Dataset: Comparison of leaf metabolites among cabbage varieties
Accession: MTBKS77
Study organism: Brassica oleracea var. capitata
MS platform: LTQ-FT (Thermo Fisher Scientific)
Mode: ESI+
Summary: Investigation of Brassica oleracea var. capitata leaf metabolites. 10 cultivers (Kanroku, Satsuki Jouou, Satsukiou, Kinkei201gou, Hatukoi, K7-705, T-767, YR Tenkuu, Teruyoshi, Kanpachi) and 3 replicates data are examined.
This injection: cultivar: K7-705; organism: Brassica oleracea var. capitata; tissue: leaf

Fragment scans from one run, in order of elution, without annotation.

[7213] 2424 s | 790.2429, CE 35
308.0517;39,375.8877;100

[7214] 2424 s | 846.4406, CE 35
320.6626;10,380.1089;9,382.1427;14,414.9597;21,472.1298;13,536.8987;11,551.8350;11,585.3134;31,586.2110;15,618.0634;11,
627.5726;15,663.3937;9,690.4782;9,691.1171;19,697.3259;11,698.5954;13,701.9540;16,707.4830;12,708.3882;12,709.3547;9,
715.4840;65,726.6409;11,730.3613;28,734.5038;12,746.2853;27,747.7177;12,748.3990;9,758.0667;21,763.6714;13,772.1171;100,
772.8452;25,788.1801;18,800.6799;21,806.0178;25,828.2978;25,829.3870;36

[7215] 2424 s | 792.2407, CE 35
307.9846;5,309.9731;41,376.0205;6,376.9808;11,377.8763;100,553.6876;5,679.5389;6,773.1797;8

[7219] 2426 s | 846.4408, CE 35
283.1971;19,308.1418;12,335.2994;12,365.4096;22,376.8071;15,414.9059;12,432.4568;18,448.2598;15,456.4937;19,469.4423;20,
481.0172;12,515.4709;13,516.5244;17,539.2608;16,545.6790;33,563.3404;17,603.2275;24,619.4174;23,622.4368;11,626.1526;36,
693.5937;14,701.4353;24,715.1896;17,715.8885;72,721.8072;17,748.6496;41,749.9036;26,758.0262;17,763.3011;33,767.4832;20,
772.3561;100,795.7047;17,805.1663;44,810.1761;14,828.3911;75,829.0335;33

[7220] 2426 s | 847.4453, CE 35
290.8734;17,375.9615;13,415.4009;15,432.0547;16,449.8146;20,481.5898;9,483.9057;10,489.8984;18,557.7614;12,564.8651;15,
569.5499;17,581.3535;9,587.4391;100,593.7296;17,601.5062;14,611.6384;14,612.4114;20,620.2145;34,652.2401;7,655.2734;12,
667.8615;14,684.6052;7,715.8124;6,720.4538;15,734.7561;17,759.0525;11,762.3170;12,772.7851;67,773.6086;5,789.1399;16,
803.5963;19,810.8742;44,815.5883;6,823.7685;7,828.3847;46,829.9431;61

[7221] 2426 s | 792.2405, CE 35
307.8703;5,309.9178;50,375.8793;5,377.8751;100,680.4146;5,774.3914;9

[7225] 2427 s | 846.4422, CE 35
266.9847;6,335.0019;5,456.2862;7,523.6235;4,604.0660;9,618.4632;25,636.0451;5,679.8163;14,701.9171;29,706.6320;10,
715.6414;28,734.4313;12,736.3641;11,748.4743;5,758.0540;35,763.3257;9,763.9257;13,769.4194;5,772.2505;100,774.5689;4,
814.0632;33,823.6428;9,827.7367;11,828.3804;31

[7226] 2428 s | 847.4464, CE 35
328.1553;17,331.0538;11,415.0143;100,415.7513;12,432.1451;25,505.2998;13,557.6096;12,564.4831;20,565.9476;10,570.9529;16,
577.9761;16,583.5500;12,584.1973;8,586.7235;32,587.7232;17,591.1440;11,599.2931;11,602.7028;9,603.6656;8,636.1279;14,
665.0521;15,675.5576;9,681.4672;13,702.0308;33,708.4775;14,735.1040;15,745.6818;12,758.8467;20,767.0892;22,772.2155;42,
772.8976;85,785.3597;27,812.1293;10,814.2952;18,829.0706;23,829.7431;30

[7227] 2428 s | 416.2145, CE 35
119.1072;100,120.1454;56,126.9707;11,133.1544;22,134.1477;6,145.1127;5,151.1192;6,247.1074;4,248.0819;5,277.0478;16,
277.9403;13,279.2886;5,280.2803;7,295.0526;26,296.0082;24,398.1027;5

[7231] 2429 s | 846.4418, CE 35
340.9984;9,368.3026;8,516.0397;8,547.2309;5,548.2404;14,566.3333;14,590.4268;5,618.8533;21,640.6469;9,661.8652;10,
687.3176;10,701.1724;33,702.3239;5,702.9531;8,715.5694;29,720.2802;5,722.9518;8,724.8043;24,730.6873;7,736.5291;6,
757.6981;10,758.5848;24,771.8675;100,772.8903;22,778.4615;6,779.1385;11,814.2191;14,819.3147;6,825.5430;10,827.6099;6,
829.4181;20

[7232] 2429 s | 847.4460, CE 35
341.2624;15,391.3493;11,415.0269;100,431.9744;87,432.8060;12,458.2123;8,474.0812;20,517.2119;14,586.4847;23,587.4722;44,
611.3447;10,618.7650;9,619.4424;8,620.3906;35,628.4794;7,634.1403;7,700.6647;14,715.5933;42,732.2959;9,734.4786;13,
748.2874;7,750.3787;12,754.7040;7,767.1207;28,772.3351;8,783.5014;7,793.2965;12,795.6909;13,801.6535;18,803.4728;31,
806.7028;9,824.0418;8,826.4419;10,828.1795;19,829.3027;37,837.8492;10

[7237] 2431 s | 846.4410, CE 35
450.2888;10,472.4868;15,527.6873;9,553.5907;7,564.3992;15,586.7405;18,596.1287;10,619.4400;7,666.5856;5,672.4899;6,
680.8920;20,690.8864;22,706.0881;19,715.1313;47,716.1859;96,744.4662;7,748.4903;10,758.2654;24,759.0903;6,772.0067;100,
773.0653;13,799.2074;4,814.4229;40,825.0853;13,828.1225;6,829.1131;14

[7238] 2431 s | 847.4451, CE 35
279.0829;31,306.2863;21,358.0686;16,363.2115;15,415.2030;47,431.8582;87,514.9377;20,519.6056;24,537.7363;19,555.3862;13,
569.3745;73,587.4497;100,604.5556;52,618.6696;13,619.6249;16,634.4828;18,655.5468;35,712.4560;17,715.1850;14,716.5612;52,
717.5785;30,734.3915;24,748.3680;53,749.6248;51,750.7822;18,758.6074;54,772.5198;85,773.3396;27,787.1395;30,801.0216;19,
815.0001;22,816.5213;24,822.1545;32,825.5988;42,828.6113;52,829.4491;63

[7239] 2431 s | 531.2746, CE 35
199.2525;12,205.2517;5,217.1713;10,235.1414;14,237.1818;11,243.0722;24,247.1227;13,261.1243;22,277.1759;8,279.0472;11,
307.0611;34,397.1223;29,411.1420;100

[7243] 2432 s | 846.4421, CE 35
308.0941;31,309.1804;9,321.1606;9,440.0859;4,451.0079;5,507.3027;7,527.7215;15,585.2493;16,595.6316;18,600.8051;14,
619.4008;13,639.2596;7,647.4792;11,673.3913;15,680.1650;33,683.0831;40,692.9442;8,702.0679;4,715.8231;30,716.6130;16,
730.2969;6,734.7527;11,736.6955;51,752.7571;21,762.9453;17,771.8317;100,772.8953;74,782.5827;13,800.2791;12,815.4423;15,
823.5374;33,825.4006;6,826.1344;10,828.5211;13

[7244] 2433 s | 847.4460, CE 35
275.2925;14,375.2656;15,432.0433;23,433.2072;16,434.3468;12,456.1791;13,487.3671;10,492.2709;23,586.2430;14,587.4898;76,
605.6671;17,619.0322;16,620.6860;29,629.5974;10,675.5279;57,683.7359;11,703.3126;20,705.0092;12,706.3656;15,709.5237;12,
716.3215;100,717.4058;10,737.1236;20,743.2695;22,749.3231;12,758.5322;19,772.7037;34,773.5040;15,775.3754;28,800.6415;12,
806.4443;12,810.3915;10,812.0465;20,823.9171;46,828.4515;23,829.1176;27

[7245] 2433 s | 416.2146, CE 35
118.1116;5,119.0828;100,120.0601;78,127.1261;10,133.1216;27,134.1742;12,247.0867;6,248.0785;10,260.0009;8,276.9913;17,
278.0550;13,279.1479;5,280.1520;7,295.0353;22,296.0747;31,398.0916;5

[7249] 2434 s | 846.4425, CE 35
333.2867;10,347.2902;18,353.1870;8,405.4324;14,413.4481;12,415.6807;11,431.8420;16,450.1804;14,504.3981;11,533.7496;61,
546.0508;12,547.5602;8,555.0809;18,585.3597;24,604.4065;13,619.6966;10,654.1472;8,661.9010;24,690.2700;11,702.3064;23,
703.1767;17,715.6955;100,716.6282;13,747.2686;23,748.6422;10,772.0616;91,772.7693;48,790.6309;15,795.8470;16,805.2191;25,
811.6266;13,812.4265;14,814.4088;22,823.6866;44,827.5052;12,828.6187;34

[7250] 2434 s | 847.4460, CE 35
272.3006;16,414.7076;30,456.1763;15,510.5991;47,549.7313;11,586.5253;39,587.6572;48,593.2335;12,602.7114;22,609.3322;48,
613.2255;16,619.2528;15,620.7599;28,621.6151;19,637.1572;12,646.8204;55,656.4190;12,661.4166;42,672.3384;28,684.2903;39,
698.6840;35,708.4062;21,709.5190;27,716.3707;77,735.7366;17,745.1227;33,758.5847;28,772.1096;38,773.3959;58,803.3336;49,
810.5856;100,811.2575;28,823.8420;75,825.4034;36,828.5389;36,829.2185;29

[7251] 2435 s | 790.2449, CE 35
307.9739;20,375.9213;100,553.3251;4

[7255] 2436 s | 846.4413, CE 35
273.0227;39,340.9939;20,432.2191;25,468.6757;33,492.8147;40,494.1318;19,585.3953;67,586.4912;30,602.3265;43,603.3196;18,
609.1859;19,615.6018;17,635.5597;19,656.3344;24,659.3344;19,661.8194;17,672.5053;24,677.4282;32,680.1303;58,683.5069;100,
684.2708;25,705.3773;22,715.3162;71,733.5445;19,748.1484;51,763.3032;52,771.5099;29,772.1160;33,796.1804;19,800.0598;21,
801.8427;24,821.9778;17,823.9294;34,827.4083;17,828.5936;70,829.3119;21

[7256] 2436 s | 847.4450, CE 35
251.3142;22,337.3694;27,424.2831;27,480.1732;32,559.0531;49,583.4691;69,584.4408;64,585.4375;59,587.4984;46,604.5486;44,
608.8954;20,617.9444;33,620.5322;47,640.6243;32,654.6216;24,662.0788;40,681.1633;77,686.3782;39,693.3823;22,701.1961;34,
708.2057;37,716.0666;80,716.9620;22,733.5133;18,738.8808;19,746.2800;72,749.1732;46,758.6767;77,763.3043;51,772.6922;51,
789.0051;52,801.6385;81,803.2574;24,828.3456;27,829.2462;100,837.3050;24

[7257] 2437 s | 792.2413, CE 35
308.1445;4,310.0140;43,375.9589;10,377.3607;23,377.9720;100,773.3638;5

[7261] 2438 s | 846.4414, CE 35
245.2116;20,393.1422;13,432.1216;10,436.2285;16,477.4062;41,545.4799;11,555.2795;33,568.4279;15,583.4785;14,584.9803;12,
619.7393;62,652.8177;19,674.6718;10,680.4722;16,684.2460;22,697.8512;10,701.4133;40,705.3475;20,707.0000;10,715.2165;70,
715.9567;16,717.7508;24,747.9523;34,748.5790;9,764.0012;17,771.7845;100,780.9423;23,782.4412;12,787.6104;11,793.0628;26,
808.4549;18,817.6289;17,823.6046;48,827.4090;9,828.3135;96,829.4671;46

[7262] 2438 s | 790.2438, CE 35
265.9062;4,308.0700;34,375.9490;100,553.4737;9

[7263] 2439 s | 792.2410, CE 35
308.0037;21,308.9150;9,309.9581;40,375.8400;52,377.0306;55,377.9950;100,553.9023;4,558.8708;11,679.6155;8,773.2228;5,
774.3724;4

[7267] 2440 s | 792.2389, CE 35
307.9970;23,309.2435;12,310.0425;40,375.9161;49,377.0532;46,377.9842;100,553.8505;6,773.5172;6

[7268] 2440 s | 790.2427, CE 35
308.0263;33,375.9037;100,553.5216;16,772.3945;4

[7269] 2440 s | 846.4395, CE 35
313.3745;20,351.3034;10,410.4244;9,487.2859;12,515.5189;10,538.4030;11,586.3135;30,591.8080;11,601.2609;10,606.3959;13,
617.7062;34,618.8414;26,619.5453;39,626.3884;13,634.9055;9,651.9356;22,660.3118;9,661.8290;22,680.4160;9,683.7563;49,
692.6517;12,707.1785;35,715.3351;26,716.0566;14,758.1980;53,763.2296;11,771.9950;100,773.3744;24,787.1784;13,788.3276;9,
795.7436;10,813.9992;15,822.1017;26,822.9465;30,829.3265;14,837.3126;13

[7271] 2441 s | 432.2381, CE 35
415.2443;100

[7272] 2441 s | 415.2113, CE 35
119.0989;100,133.1147;20,247.0174;9,277.0581;17,279.2566;10,295.1242;29,397.1974;4

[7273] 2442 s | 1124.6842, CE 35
994.5673;5,995.6685;9,1065.6584;59,1066.6326;100,1105.6542;14,1106.6147;24

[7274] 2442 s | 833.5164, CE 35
298.9295;9,317.1573;62,335.3897;9,392.3705;8,477.3136;7,521.2606;9,538.3488;6,544.9460;6,554.8725;20,571.9194;8,
573.3647;100,601.2298;9,669.5234;12,680.6417;27,702.9094;10,713.6037;14,722.5710;8,730.9604;7,734.9475;18,735.7724;18,
744.4440;13,746.1388;14,751.1700;9,752.0138;11,753.1865;10,759.2899;40,769.3301;10,793.5955;6,801.5852;36,803.5297;9,
808.8898;64,809.8137;94,810.6198;45,811.4958;13,814.4330;21,815.3606;27

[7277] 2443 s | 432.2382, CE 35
180.1285;4,232.0494;12,240.8740;15,247.0287;5,261.0838;14,276.2979;14,296.8778;9,314.7879;12,343.9058;15,362.3128;24,
370.7209;22,375.9443;19,383.4636;19,396.2115;15,411.7711;22,413.4207;10,415.2481;100,416.2173;16,417.3275;12

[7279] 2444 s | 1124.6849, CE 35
994.6658;4,995.6586;8,1065.6730;37,1066.6279;100,1096.7202;4,1105.8196;11,1106.6260;21

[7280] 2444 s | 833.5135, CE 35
260.8861;8,283.8278;11,317.2874;21,335.3139;14,395.3103;5,478.4185;9,501.2697;5,523.4652;7,552.4695;7,555.1297;7,
573.4074;100,576.8738;12,583.3701;9,595.0302;6,633.4728;6,647.1158;5,670.5640;9,674.3279;7,679.9555;7,680.6799;5,
688.6559;9,695.4346;19,702.7791;14,735.2497;9,736.1714;13,745.2010;7,759.4622;46,769.1223;5,787.5886;10,800.7311;5,
801.4281;23,808.5261;22,809.7289;81,810.4596;9,815.1401;9,815.8876;8

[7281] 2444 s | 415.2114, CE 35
119.1200;100,127.0839;8,133.1009;12,151.1582;5,247.1884;9,259.1990;6,277.1291;14,279.1009;11,295.0317;33,346.9162;5,
396.7675;7

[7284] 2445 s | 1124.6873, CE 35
994.5344;7,995.6029;7,1037.6674;5,1038.7163;4,1065.6792;100,1066.6116;99,1105.6840;23,1106.6277;25

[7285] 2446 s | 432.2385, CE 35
248.7921;20,258.2556;71,315.2370;31,326.3223;32,343.3849;64,344.0990;22,396.2970;37,404.1950;100,405.1931;40,409.2198;8,
414.4250;83,415.2069;77,417.2253;20,417.8548;32,418.4798;37

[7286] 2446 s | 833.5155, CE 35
317.2651;17,487.2341;5,523.0667;17,553.8116;8,555.2423;7,569.3996;4,573.4794;91,577.2880;12,591.3145;7,606.9597;4,
610.0361;12,643.3997;6,647.7823;5,663.5590;5,670.4628;14,671.3452;6,702.5223;8,703.8536;7,713.7057;6,735.3248;14,
751.2742;5,751.9315;7,758.8513;12,759.5284;12,772.8724;13,786.5651;7,787.7123;4,793.2252;6,801.2853;12,808.4628;21,
809.7542;100,810.7277;6,811.6132;4,815.3209;15
